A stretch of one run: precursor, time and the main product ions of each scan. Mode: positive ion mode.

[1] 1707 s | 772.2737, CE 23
202.089 100
226.155 45
239.095 58
305.313 54
306.048 59
381.231 55
464.339 49
500.362 62
530.124 50
538.810 58
655.127 54
703.309 52
726.992 54

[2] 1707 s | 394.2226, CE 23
66.048 92
85.095 82
317.023 84
370.421 97
380.293 100

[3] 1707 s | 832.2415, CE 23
132.062 8
221.085 15
239.095 17
263.747 7
281.052 10
299.062 22
355.070 100
359.030 11
415.038 16
459.366 8
482.218 8
503.109 9

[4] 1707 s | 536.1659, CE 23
130.991 33
154.180 29
195.948 34
238.049 35
281.051 36
299.062 100
415.035 44
445.120 35
503.107 33

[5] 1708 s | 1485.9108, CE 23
192.193 95
204.926 91
237.981 86
246.108 77
293.118 92
600.028 99
876.923 100
961.072 88
1117.671 88
1220.552 91
1227.311 100

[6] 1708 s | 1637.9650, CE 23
166.906 81
253.002 83
393.740 95
394.759 82
438.771 100
1423.854 92
1627.436 88

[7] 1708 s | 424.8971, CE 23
80.871 85
92.986 90
254.030 94
321.209 100

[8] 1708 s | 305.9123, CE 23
70.888 85
123.996 95
140.977 88
280.144 100
282.739 89

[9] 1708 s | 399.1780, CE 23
91.984 2
128.856 2
135.836 2
241.046 3
376.411 2
399.178 100

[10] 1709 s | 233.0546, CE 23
108.991 13
181.804 15
217.755 13
219.820 14
233.054 100

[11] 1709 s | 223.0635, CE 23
105.094 17
126.023 17
127.062 16
215.852 17
223.063 100

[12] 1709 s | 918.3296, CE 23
165.956 91
248.203 93
361.188 100
405.492 89
410.079 91
653.300 97
686.526 89
832.796 90

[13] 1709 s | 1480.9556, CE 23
184.180 92
188.485 72
248.697 88
469.604 88
887.617 88
1340.227 100

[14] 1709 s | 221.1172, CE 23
52.014 10
64.059 9
90.977 29
142.114 8
194.831 8
221.117 100

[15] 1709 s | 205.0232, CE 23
58.080 8
88.978 15
123.831 8
205.023 100

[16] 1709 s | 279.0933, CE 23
54.035 37
98.934 31
113.866 36
160.175 35
279.093 100

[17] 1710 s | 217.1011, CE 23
63.906 52
114.005 55
140.924 48
155.070 100
181.797 53

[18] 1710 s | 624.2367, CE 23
81.942 100
135.067 92
549.980 90
564.018 90

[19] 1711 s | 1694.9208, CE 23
154.912 83
162.247 82
207.658 90
222.016 84
241.763 82
243.150 79
249.481 90
695.096 92
1069.216 85
1605.781 97
1668.802 100

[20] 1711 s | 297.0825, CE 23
52.910 43
107.090 49
188.980 55
202.066 82
202.089 100
202.984 51

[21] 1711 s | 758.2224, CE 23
149.045 12
167.056 7
221.085 14
225.043 13
239.096 20
254.311 5
269.976 5
281.051 39
289.186 6
299.062 100
355.070 47
359.028 42
415.036 42
429.089 64
503.106 58
758.219 7

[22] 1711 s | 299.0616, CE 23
69.074 96
74.022 95
95.118 95
263.959 100
286.295 99

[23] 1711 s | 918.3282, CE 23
314.021 83
383.552 87
800.817 100

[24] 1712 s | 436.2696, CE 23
64.001 68
66.018 74
71.027 100
71.073 95
77.036 78
229.075 75
418.993 76

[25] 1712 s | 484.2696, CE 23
72.189 82
75.833 78
89.491 87
96.862 81
120.481 93
121.698 77
191.921 71
301.684 80
422.580 100
441.558 80

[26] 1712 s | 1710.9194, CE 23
202.089 100
236.237 50
733.088 60
892.145 55
1338.249 58

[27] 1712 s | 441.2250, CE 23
75.912 5
80.984 5
390.334 5
441.224 100

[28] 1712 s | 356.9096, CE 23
82.918 72
143.058 90
287.005 100

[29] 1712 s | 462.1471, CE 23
53.507 79
63.838 90
65.692 98
68.429 87
99.704 100
116.434 89
242.201 81
304.821 88
315.716 89
455.620 96

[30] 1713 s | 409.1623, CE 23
78.977 25
219.976 24
409.162 100

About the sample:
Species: Homo sapiens
Acquired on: Thermo Orbitrap Exploris 240
Study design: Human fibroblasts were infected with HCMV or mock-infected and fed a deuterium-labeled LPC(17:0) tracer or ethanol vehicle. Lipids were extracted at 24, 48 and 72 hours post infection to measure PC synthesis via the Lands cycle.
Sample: strain: HFF-hTERT fibroblasts; treatment: HCMV infection (TB40/E-GFP); material: cultured fibroblast cells; time: 48 hours post infection
Title: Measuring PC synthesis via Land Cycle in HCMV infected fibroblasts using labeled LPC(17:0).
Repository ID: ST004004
